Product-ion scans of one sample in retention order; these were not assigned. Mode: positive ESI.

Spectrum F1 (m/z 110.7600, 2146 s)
92.904;100
82.866;81
97.009;72
65.993;50
108.038;29
66.998;17
69.907;14

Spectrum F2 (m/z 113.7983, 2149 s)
95.111;100
78.955;32
94.118;18
69.891;16
56.948;11
90.910;9

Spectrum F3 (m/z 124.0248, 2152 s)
111.973;100
94.999;16
71.013;14
107.057;11

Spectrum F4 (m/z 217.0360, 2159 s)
175.814;100
174.997;91
199.152;82
147.027;61
161.133;54
189.097;41
132.954;27
135.100;21
129.019;20
105.074;14
181.102;12
157.163;10
95.038;9
126.931;8

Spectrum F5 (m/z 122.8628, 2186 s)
80.948;100
104.884;48
94.899;28
95.962;18
78.893;11
93.906;10
66.925;8
72.943;6
81.992;6
80.045;4
116.030;3

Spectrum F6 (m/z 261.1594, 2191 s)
137.075;100
233.145;96
225.255;79
219.072;67
205.997;61
156.997;57
217.234;44
148.982;37
215.141;36
164.907;32
191.073;32
245.988;29
133.118;27
146.105;27

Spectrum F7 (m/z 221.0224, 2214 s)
205.096;100
193.101;19
206.210;18
203.089;12
165.089;8
175.057;8
204.017;5
161.106;5
122.924;5
136.988;4
118.910;4
206.945;4
163.023;4
152.867;3

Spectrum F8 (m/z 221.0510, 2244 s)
205.033;100
193.117;24
206.019;21
206.842;17
179.020;12
203.062;9
174.951;7
165.046;7
161.138;6
163.111;5
132.953;5
94.866;4
122.884;4
136.976;4

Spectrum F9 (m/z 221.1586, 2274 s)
204.979;100
206.101;23
193.060;14
207.098;13
178.910;8
165.013;8
175.035;7
203.012;6
137.044;4
132.909;3
152.979;3
190.996;2
147.135;2
122.944;2

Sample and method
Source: Echinacea purpurea
Mass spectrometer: LTQ XL
Sample: material: cone extract
Dataset: Analysis of botanicals and botanical supplements by LC-MS/MS-based molecular networking: approaches for annotating plant metabolites and authentication
